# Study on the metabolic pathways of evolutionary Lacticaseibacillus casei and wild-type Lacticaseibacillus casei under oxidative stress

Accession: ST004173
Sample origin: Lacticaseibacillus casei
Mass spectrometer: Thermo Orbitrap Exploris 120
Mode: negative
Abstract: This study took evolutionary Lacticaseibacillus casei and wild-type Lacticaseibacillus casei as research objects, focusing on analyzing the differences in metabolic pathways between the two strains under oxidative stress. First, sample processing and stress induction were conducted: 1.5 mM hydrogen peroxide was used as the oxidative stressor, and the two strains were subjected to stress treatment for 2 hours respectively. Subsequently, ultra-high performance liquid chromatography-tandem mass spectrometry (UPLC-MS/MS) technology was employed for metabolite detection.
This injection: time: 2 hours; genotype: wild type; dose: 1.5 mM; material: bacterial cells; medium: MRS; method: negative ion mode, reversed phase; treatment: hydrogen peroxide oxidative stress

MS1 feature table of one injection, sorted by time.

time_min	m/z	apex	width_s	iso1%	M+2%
3.01	708.3329	1.2e6	3	41	-
3.01	584.2689	6.5e5	2	-	-
3.01	417.1992	5.5e5	6	-	-
3.01	579.2419	5.1e5	4	-	-
3.01	431.1786	5.0e5	4	-	-
3.01	768.3558	4.9e5	2	36	-
3.01	364.1281	4.4e5	1	-	-
3.01	914.9224	4.0e5	2	112	-
3.01	75.0088	3.3e6	5	-	-
3.01	773.3522	1.6e6	2	88	-
3.01	710.3483	1.6e6	2	33	-
3.01	920.4127	1.6e6	3	52	21
3.01	446.1687	1.3e6	2	24	-
3.01	533.2102	8.1e5	2	27	-
3.01	472.2049	5.7e5	3	-	-
3.01	776.3597	5.1e5	2	46	-
3.01	336.1204	4.1e5	2	-	-
3.02	726.8228	1.4e6	2	67	-
3.02	821.3501	1.2e6	2	80	-
3.02	719.2997	1.1e6	2	36	-
3.02	992.4438	5.2e5	2	60	-
3.02	74.8081	5.2e5	2	-	-
3.02	754.3387	1.7e6	2	35	10
3.02	358.1983	1.1e6	2	-	-
3.02	318.1098	6.7e5	2	-	-
3.02	805.3508	6.1e5	2	39	-
3.02	796.8461	4.9e5	2	70	-
3.02	438.2358	4.7e5	2	-	-
3.03	798.3640	1.5e6	2	37	-
3.03	632.3055	1.4e6	3	33	-
3.03	391.2087	8.4e5	3	22	-
3.03	948.9292	8.4e5	2	150	-
3.03	318.1672	7.3e5	2	-	-
3.03	369.2144	7.1e5	2	-	-
3.03	971.9318	6.2e5	3	99	-
3.03	356.1464	2.9e6	2	15	-
3.03	268.1780	1.6e6	2	16	-
3.03	904.4184	1.3e6	2	43	13
3.03	797.4176	9.4e5	2	61	-
3.03	389.0726	9.3e5	2	15	-
3.03	809.3815	8.9e5	2	45	-
3.03	866.4035	5.9e5	2	-	-
3.04	734.3489	2.8e6	2	42	10
3.04	936.4080	2.6e6	2	49	18
3.04	387.1887	7.6e5	4	-	-
3.04	688.3173	6.1e5	2	-	-
3.04	667.3069	5.3e5	2	-	-
3.04	169.0143	4.8e5	3	-	-
3.04	669.3220	4.2e5	3	38	-
3.04	713.3116	4.1e5	4	-	-
3.04	451.6292	2.1e6	2	38	-
3.04	904.2660	2.0e6	2	41	15
3.04	474.2212	5.5e5	2	28	-
3.05	283.1202	1.1e6	1	-	-
3.05	893.3831	8.9e5	2	53	22
3.05	609.6671	6.3e5	3	51	-
3.05	454.2669	6.0e5	3	25	-
3.05	300.1930	5.8e5	3	-	-
3.05	730.2547	4.8e5	2	-	-
3.05	648.2738	3.2e6	3	32	10
3.05	585.2716	9.4e5	2	-	-
3.05	302.1624	8.4e5	2	-	-
3.05	545.1295	5.2e5	2	-	-
3.05	509.1661	4.7e5	3	-	-
3.05	540.2793	4.3e5	3	-	-
3.05	357.2144	4.1e5	2	-	-
3.06	302.1360	2.2e6	2	-	-
3.06	751.8312	1.2e6	2	72	-
3.06	500.2354	5.2e5	2	-	-
3.06	973.4495	5.0e5	2	63	-
3.06	851.4396	2.4e6	2	45	12
3.06	422.1569	1.9e6	2	25	-
3.06	321.1094	1.9e6	2	18	-
3.06	754.2879	1.6e6	2	71	-
3.06	275.1040	1.5e6	2	18	-
3.06	734.3119	1.2e6	2	40	-
3.06	930.4469	4.6e5	2	51	-
3.06	380.1465	4.5e5	2	-	-
3.06	767.3699	4.4e5	2	-	-
3.07	677.2904	1.5e6	3	38	-
3.07	373.1730	1.5e6	3	-	-
3.07	762.3070	9.2e5	2	40	-
3.07	484.2057	6.3e5	2	-	-
3.07	385.2094	6.2e5	3	-	-
3.07	995.4441	5.5e5	2	48	-
3.07	790.3381	4.4e5	4	-	-
3.07	308.1255	4.1e5	2	-	-
3.07	471.1739	4.0e5	4	-	-
3.07	654.1910	8.5e5	2	51	-
3.07	654.3103	5.7e5	2	-	-
3.07	528.2794	5.6e5	2	-	-
3.07	830.3885	5.1e5	2	95	-
3.07	810.3652	5.1e5	2	64	-
3.08	341.1830	1.5e6	3	16	-
3.08	543.2426	1.4e6	3	22	-
3.08	302.1723	1.1e6	4	17	-
3.08	596.3057	1.0e6	2	31	-
3.08	573.2521	6.8e5	3	-	-
3.08	805.3881	6.3e5	2	-	-
3.08	371.1937	5.5e5	3	-	-
3.08	335.1361	5.4e5	2	-	-
3.08	308.1385	5.3e5	2	-	-
3.08	245.1145	2.0e6	2	-	-
3.08	525.2684	1.8e6	3	-	-
3.08	783.3458	1.8e6	2	68	-
3.08	691.2795	1.2e6	2	27	16
3.08	594.2897	6.1e5	5	39	-
3.08	145.0507	5.9e5	2	-	-
3.08	402.1990	4.2e5	4	-	-
3.08	552.2794	2.7e6	2	26	-
3.08	613.2959	2.7e6	2	22	-
3.08	258.1461	2.0e6	2	12	-
3.08	880.4186	7.9e5	2	44	-
3.08	835.3991	6.1e5	3	56	-
3.08	569.6838	6.0e5	4	48	-
3.08	590.2494	5.7e5	2	30	-
3.08	360.1414	4.8e5	4	-	-
3.08	862.3694	4.4e5	3	-	-
3.09	598.2846	1.3e6	3	28	-
3.09	215.1038	1.2e6	2	-	-
3.09	806.3817	9.3e5	3	77	-
3.09	715.3279	8.9e5	2	37	-
3.09	559.2740	8.8e5	2	21	-
3.09	628.2959	8.7e5	4	-	-
3.09	470.1909	8.7e5	2	29	-
3.09	251.1039	8.6e5	2	-	-
3.09	681.3228	7.8e5	3	34	-
3.09	917.3718	7.1e5	2	79	-
3.09	631.1882	6.7e5	3	55	-
3.09	421.1851	6.5e5	2	-	-
3.09	439.2203	5.9e5	2	-	-
3.09	843.3684	5.8e5	3	99	-
3.09	793.3863	5.2e5	2	-	-
3.09	513.2319	2.0e6	3	24	-
3.09	470.2259	1.9e6	3	23	-
3.09	582.2896	1.5e6	3	32	-
3.09	780.3204	1.2e6	2	76	-
3.09	853.3706	1.2e6	3	41	-
3.09	350.1359	1.2e6	2	-	-
3.09	343.1300	7.7e5	2	-	-
3.09	740.3599	7.0e5	3	31	-
3.09	978.4425	5.7e5	2	25	-
3.09	977.4349	5.7e5	2	-	-
3.09	203.0828	4.6e5	3	-	-
3.09	559.2387	4.6e5	2	-	-
3.09	399.1526	4.4e5	3	-	-
3.09	428.1786	4.2e5	4	-	-
3.10	517.2273	2.9e6	3	26	7
3.10	728.3231	1.8e6	3	-	-
3.10	729.3040	1.7e6	3	41	-
3.10	633.7909	1.5e6	2	64	-
3.10	676.3072	1.2e6	2	-	-
3.10	341.1468	1.2e6	3	18	-
3.10	443.2272	7.5e5	1	26	-
3.10	292.1305	7.2e5	3	-	-
3.10	778.3763	6.5e5	2	45	-
3.10	852.3825	5.7e5	3	95	-
3.10	383.1458	5.4e5	4	-	-
3.10	456.2466	4.9e5	2	-	-
3.10	400.2205	4.6e5	3	-	-
3.10	84.7052	4.5e5	2	-	-
3.10	655.3059	4.2e5	4	-	-
3.10	278.1149	2.5e6	2	14	-
3.10	346.1621	2.4e6	4	17	-
3.10	344.1828	2.0e6	2	-	-
3.10	298.1411	1.2e6	2	-	-
3.10	776.3376	8.4e5	2	47	-
3.10	401.1122	5.9e5	3	-	-
3.11	281.0815	1.5e6	2	-	-
3.11	180.0668	9.2e5	2	-	-
3.11	223.0726	8.7e5	2	-	-
3.11	459.6269	8.2e5	2	37	-
3.11	560.2578	5.6e5	2	-	-
3.11	290.0884	5.5e5	3	-	-
3.11	508.1695	5.1e5	2	-	-
3.11	359.1573	4.7e5	2	-	-
3.11	799.3599	4.6e5	3	55	-
3.11	806.3337	2.9e6	2	42	16
3.11	229.1559	2.2e6	2	12	-
3.11	375.1887	1.3e6	2	14	-
3.11	901.3771	1.2e6	2	81	-
3.11	348.1202	8.6e5	2	-	-
3.11	397.1743	8.2e5	2	-	-
3.11	949.4401	8.2e5	2	112	-
3.11	657.3213	5.8e5	3	-	-
3.11	590.2703	4.9e5	2	-	-
3.11	359.0623	4.7e5	2	-	-
3.11	617.2619	4.5e5	3	51	-
3.12	658.3048	9.6e5	2	29	-
3.12	800.8307	6.6e5	3	103	-
3.12	322.1413	6.4e5	3	-	-
3.12	318.1673	6.1e5	2	-	-
3.12	574.2756	5.1e5	4	29	-
3.12	781.3532	4.9e5	1	83	-
3.12	992.3971	1.4e6	3	53	21
3.12	286.1775	1.0e6	3	17	-
3.12	557.2566	7.9e5	4	28	-
3.12	724.3643	7.4e5	2	30	-
3.12	839.3918	4.3e5	2	61	-
3.13	556.2743	1.3e6	8	-	-
